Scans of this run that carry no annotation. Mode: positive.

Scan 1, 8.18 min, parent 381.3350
145.1003	100
133.0983	67
159.1138	59
233.2216	57
105.0679	55
202.1643	46
157.0973	40
315.2961	33
147.1167	31
118.0720	30

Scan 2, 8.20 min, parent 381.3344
105.0700	100
147.1130	98
145.0997	92
215.1774	86
275.2730	60
159.1157	54
233.2212	54
287.2684	52
213.1584	48
273.2509	48

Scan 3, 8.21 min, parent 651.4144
337.1029	100
338.1057	24
311.2934	8
309.2786	8
119.0851	7
328.7022	7
649.4311	7
368.3982	6
377.7950	6
629.8439	6

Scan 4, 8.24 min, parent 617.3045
497.3831	100
265.0974	85
513.3709	83
142.9379	82
281.2441	73
538.4631	68
237.0664	64
276.1604	41
453.3550	41
539.4721	41

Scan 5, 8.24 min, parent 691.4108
227.1253	100
397.2217	68
483.3671	60
415.2292	55
653.4628	52
365.1342	46
654.4598	38
484.3637	32
416.2303	31
398.2242	29

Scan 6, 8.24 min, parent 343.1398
163.0744	100
105.0313	32
164.0773	21
177.1300	7
95.0888	6
319.0565	6
113.0604	6
139.1092	6
259.0841	6
281.2419	6

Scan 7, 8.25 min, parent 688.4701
227.1261	100
415.2293	91
397.2195	84
653.4601	56
483.3648	51
654.4577	42
125.0932	32
416.2333	24
484.3678	23
398.2209	20

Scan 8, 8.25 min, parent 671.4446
227.1257	100
397.2185	94
415.2322	94
653.4579	66
483.3647	62
654.4645	58
484.3637	53
398.2279	52
416.2350	33
125.0931	29

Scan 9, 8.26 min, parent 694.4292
227.1231	100
171.0989	97
397.3957	95
691.4648	87
691.5126	72
399.2271	70
227.1940	67
353.0733	67
366.1313	67
416.3024	65

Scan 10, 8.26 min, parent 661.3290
365.1335	100
541.4056	38
283.2577	30
195.0585	28
659.4282	27
366.1353	26
97.0647	25
125.0595	25
348.2360	25
398.3871	25

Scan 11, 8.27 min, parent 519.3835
510.8879	100
511.3912	54
115.1080	38
513.8616	33
173.1525	33
269.7175	30
511.8907	29
514.3784	22
513.3748	19
298.7375	17

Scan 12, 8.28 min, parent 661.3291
365.1336	100
542.4108	55
541.4050	37
177.0445	31
623.4834	31
283.2590	28
309.2800	27
497.3545	26
561.4178	23
313.2869	22

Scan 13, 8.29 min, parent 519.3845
510.8907	100
511.3922	98
173.1500	61
115.1098	49
231.1939	45
272.1950	40
298.7341	37
513.3688	37
511.8919	27
175.1278	23

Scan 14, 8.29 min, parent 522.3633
510.8880	100
511.3913	81
173.1519	79
519.9056	76
513.3697	69
513.8733	67
511.8924	46
233.1714	43
519.4029	43
243.1712	36

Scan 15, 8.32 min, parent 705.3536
365.1344	100
366.1379	34
163.0748	20
585.4248	17
309.1212	10
586.4381	9
105.0312	8
239.0907	8
321.1013	7
605.4548	7

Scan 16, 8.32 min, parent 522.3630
510.8938	100
511.3906	94
513.3678	86
173.1510	82
519.9056	63
511.8925	59
513.8737	44
231.1926	36
519.4042	36
115.1109	26

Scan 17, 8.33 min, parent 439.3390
119.0830	100
163.0712	93
121.0633	70
419.3300	68
109.0947	66
345.3556	64
145.0978	61
185.1136	61
149.0956	59
396.3738	57

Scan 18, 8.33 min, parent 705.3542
365.1341	100
585.4335	25
366.1354	23
586.4280	14
142.9378	7
703.4964	6
405.2845	6
599.4299	5
605.4518	5
265.0931	5

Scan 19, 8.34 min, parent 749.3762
173.1507	100
299.2351	98
269.7198	89
629.4596	88
337.1071	79
175.1269	70
320.1405	68
289.2300	65
630.4575	58
309.1275	56

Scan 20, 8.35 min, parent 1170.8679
397.3797	100
594.4700	52
599.4254	43
398.3836	33
595.4760	23
600.4311	9
596.4744	8
147.1141	7
215.1788	6
189.1624	6

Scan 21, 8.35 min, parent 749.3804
629.4567	100
233.1713	35
298.7382	32
648.4769	29
327.7610	28
747.5665	25
347.2773	24
115.1103	22
630.4648	22
289.2363	19

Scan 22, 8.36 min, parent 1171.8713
397.3817	100
599.4263	72
594.4681	38
398.3873	35
600.4274	20
595.4753	13
599.5026	13
147.1156	9
399.3848	9
596.4825	9

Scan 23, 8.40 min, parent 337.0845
321.3133	100
322.3168	71
97.1001	49
135.1172	47
139.1491	47
299.2938	43
303.3057	43
335.1427	43
149.1321	41
166.1629	41

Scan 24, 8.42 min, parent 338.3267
321.3110	100
303.3033	43
170.1548	36
97.0996	34
125.1285	29
299.2919	28
135.1157	27
198.1829	27
179.1786	25
111.1141	24

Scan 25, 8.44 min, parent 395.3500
159.1166	100
145.1002	93
393.2928	47
119.0810	37
255.2106	36
131.0832	34
147.1145	34
287.2751	30
133.1001	29
173.1289	28

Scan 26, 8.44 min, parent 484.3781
211.1311	100
193.1214	37
194.1266	16
212.1345	11
175.1110	9
481.4175	9
95.0850	7
99.0430	7
327.2301	7
193.1574	7

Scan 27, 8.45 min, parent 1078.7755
289.2354	100
173.1501	97
1076.6902	94
620.5490	74
99.0434	71
115.1120	71
249.2117	69
406.3235	69
1027.0850	69
218.0943	66

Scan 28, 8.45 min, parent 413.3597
395.3664	100
411.3583	46
159.1139	35
396.3651	30
301.1412	26
397.3658	26
133.1000	20
177.1255	20
105.0675	16
147.1109	16

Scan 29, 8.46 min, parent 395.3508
145.0996	100
159.1152	65
133.0996	59
393.2965	53
173.1314	39
131.0836	38
241.1929	38
255.2093	35
213.1619	27
147.1157	26

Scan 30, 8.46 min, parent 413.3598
395.3656	100
411.3587	68
396.3694	28
191.1424	22
145.0969	20
301.1400	20
157.1028	18
173.1276	17
131.0823	16
133.0960	16

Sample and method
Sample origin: Homo sapiens
Mass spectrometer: maXis
This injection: material: skin swab
Title: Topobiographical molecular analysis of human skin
